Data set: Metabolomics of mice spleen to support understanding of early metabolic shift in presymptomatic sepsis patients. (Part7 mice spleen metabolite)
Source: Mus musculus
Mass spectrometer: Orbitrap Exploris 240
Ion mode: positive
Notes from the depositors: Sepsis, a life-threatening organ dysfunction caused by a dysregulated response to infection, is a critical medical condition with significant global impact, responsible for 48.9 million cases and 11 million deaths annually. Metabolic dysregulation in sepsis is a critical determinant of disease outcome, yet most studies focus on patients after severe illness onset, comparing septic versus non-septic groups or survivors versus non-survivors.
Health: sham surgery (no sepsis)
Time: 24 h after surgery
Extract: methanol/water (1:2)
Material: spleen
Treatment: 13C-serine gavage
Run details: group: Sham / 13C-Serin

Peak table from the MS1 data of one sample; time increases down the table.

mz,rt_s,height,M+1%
279.101,271,8.9e5,-
213.123,271,7.0e5,-
645.637,271,1.4e5,-
458.236,272,2.8e5,25
213.134,272,2.3e5,-
389.240,272,1.7e5,-
375.224,272,5.1e5,-
609.161,272,2.9e5,-
649.083,272,2.6e5,-
649.000,272,2.0e5,59
648.917,272,1.9e5,137
708.001,272,1.7e5,-
719.641,272,1.4e5,-
187.108,273,1.1e6,-
247.129,273,8.4e5,-
659.672,273,3.8e5,87
659.756,273,3.7e5,-
288.155,273,3.6e5,-
674.180,273,3.3e5,-
649.167,273,3.1e5,-
659.923,273,3.0e5,-
609.006,273,2.5e5,-
719.551,273,2.5e5,-
290.171,273,2.1e5,-
609.083,273,1.9e5,-
305.186,273,1.5e5,-
707.818,273,1.5e5,-
565.721,273,1.4e5,-
708.181,273,1.4e5,-
708.090,273,1.4e5,-
659.839,274,3.0e5,-
175.023,274,2.9e5,-
622.397,274,2.7e5,-
208.653,274,2.3e5,-
674.096,274,2.3e5,-
252.965,274,2.0e5,-
707.909,274,2.0e5,-
675.416,274,1.9e5,-
244.129,274,1.8e5,-
735.196,274,1.7e5,-
245.113,274,1.6e5,-
719.733,274,1.6e5,-
675.217,274,1.6e5,-
468.601,274,4.8e5,78
290.135,274,4.4e5,-
272.124,274,2.9e5,-
307.169,274,2.8e5,-
319.521,274,2.3e5,-
407.686,275,9.5e5,-
310.140,275,7.1e5,-
272.462,275,2.5e5,-
622.166,275,1.9e5,-
412.191,275,1.6e5,-
674.013,275,1.6e5,92
283.129,276,6.6e5,-
197.090,276,6.4e5,-
297.108,276,4.6e5,-
229.118,276,4.6e5,-
347.229,276,3.9e5,-
143.081,276,3.2e5,-
249.108,276,2.8e5,-
345.002,276,2.0e5,-
648.633,276,1.9e5,-
115.087,276,1.6e5,-
388.255,276,1.6e5,-
217.118,276,7.9e5,-
114.038,276,2.9e5,-
666.439,276,2.5e5,-
540.986,276,2.3e5,68
468.220,276,2.0e5,-
283.033,276,2.0e5,-
533.353,276,1.8e5,-
666.691,276,1.7e5,-
221.095,277,1.3e6,8
90.055,277,4.8e5,-
150.058,277,2.1e5,-
130.050,277,2.1e5,-
259.092,277,1.8e5,-
338.075,277,1.6e5,-
277.103,278,7.5e5,-
219.098,278,2.2e5,-
258.174,278,1.4e5,-
221.648,278,1.4e6,16
232.129,278,8.3e5,-
214.119,278,6.7e5,-
215.103,278,6.0e5,-
332.076,278,5.4e5,-
564.665,278,1.4e5,94
278.117,279,8.4e5,-
373.256,279,2.2e5,-
210.112,280,1.8e5,-
618.038,280,1.7e5,-
375.235,280,1.7e5,-
86.060,280,1.4e5,-
235.129,280,3.8e5,-
339.660,280,2.8e5,-
624.394,280,1.7e5,-
697.957,280,1.7e5,-
618.206,280,1.3e5,-
332.193,281,1.5e5,-
